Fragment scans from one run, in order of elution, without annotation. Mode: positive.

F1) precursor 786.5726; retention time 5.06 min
(728.5191, 10000),(786.5698, 4417),(184.0725, 1207),(597.4862, 287),(701.4891, 283),(645.5494, 225).

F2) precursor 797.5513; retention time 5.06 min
(682.5565, 10000),(780.5246, 6331),(700.5672, 3727),(520.5070, 3463),(363.2876, 1646),(339.2871, 1477),(184.0716, 1371),(337.2735, 1364),(264.2687, 1157),(598.4990, 1150),(361.2711, 1099),(366.1361, 782),(613.4690, 690),(502.4927, 672),(598.4709, 621),(762.5316, 621),(779.5256, 538),(739.5264, 524),(737.4564, 524),(614.4717, 470),(680.5176, 447),(762.4996, 435),(311.2597, 416),(521.4973, 391),(779.4958, 389),(538.5023, 373),(538.5182, 323),(788.4392, 301),(502.5203, 240),(185.0768, 233),(625.5200, 214).

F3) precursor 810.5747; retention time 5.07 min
(752.5184, 10000),(810.5669, 6206),(184.0729, 1125),(550.4905, 1013),(679.5131, 638),(725.4943, 446),(700.4725, 260),(792.5781, 236),(669.5451, 222),(678.5153, 208).

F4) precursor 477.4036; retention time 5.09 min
(419.3496, 10000),(477.4044, 3271),(153.0537, 1495),(59.0623, 452),(460.2893, 282).

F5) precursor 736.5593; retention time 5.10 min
(678.5034, 10000),(736.5577, 1920),(184.0727, 1655).

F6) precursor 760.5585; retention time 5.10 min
(702.5052, 10000),(760.5634, 3860),(700.4872, 1672),(184.0736, 1661).

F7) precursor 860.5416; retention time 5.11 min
(577.5164, 10000),(843.5164, 5151),(700.4855, 1439),(802.5428, 983),(600.5089, 796),(583.5092, 470),(800.4692, 389),(678.5080, 233),(675.5331, 227),(599.5067, 207).

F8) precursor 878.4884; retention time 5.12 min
(601.5091, 10000),(600.5040, 3728),(599.5034, 2374),(861.5352, 1902),(869.9835, 1824),(820.5400, 1605),(366.1348, 1592),(512.1978, 1454),(878.4915, 1214),(861.5066, 850),(860.6179, 669),(520.5124, 638),(844.5970, 524),(627.5278, 519),(678.5056, 517),(844.6219, 517),(862.6414, 515),(313.2730, 490),(860.5908, 476),(204.0872, 464),(843.5189, 419),(599.5802, 397),(682.5533, 353),(870.4766, 319),(862.6041, 318),(700.4815, 286),(184.0707, 245),(168.0614, 229).

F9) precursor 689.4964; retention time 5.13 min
(678.5025, 10000),(689.5062, 3352),(184.0735, 2493),(641.4135, 1631),(517.4185, 751),(495.4390, 346),(679.5090, 307),(671.5331, 279),(146.9833, 260).

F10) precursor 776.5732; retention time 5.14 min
(776.5741, 10000),(184.0727, 1459),(716.4494, 375),(522.3557, 352),(593.4478, 243),(450.2969, 201),(717.4382, 170),(495.4438, 165),(548.2666, 153),(504.3452, 98),(678.5144, 97),(467.3682, 96),(758.5762, 92),(681.5201, 70),(383.2489, 66),(657.3858, 64),(591.4882, 61),(490.2574, 58),(282.0414, 56),(717.4647, 55),(718.5267, 54).

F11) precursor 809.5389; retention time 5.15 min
(678.5051, 10000),(549.4850, 7329),(751.5506, 2031),(184.0710, 2014),(624.5087, 1355),(593.5086, 1138),(724.4839, 1131),(668.5285, 804),(624.4817, 560),(791.5685, 559),(792.5643, 447),(791.5211, 419),(650.5371, 405),(751.4910, 327),(678.5549, 259),(753.4346, 218),(748.4221, 217),(679.5001, 207),(700.4789, 203).

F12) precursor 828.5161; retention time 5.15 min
(577.5166, 10000),(551.4930, 2371),(811.4943, 1949),(550.4891, 819),(184.0720, 568),(549.4855, 549),(770.5301, 528).

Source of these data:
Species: Homo sapiens
Genotype: ACADM knockdown (shACADM6)
Material: cultured cells
Strain: GSC 8-11
Study: Metabolomics Workbench ST000819 - GNPS - Looking for changes in lipid levels with knock out of ACADM (shACADM) (part II)
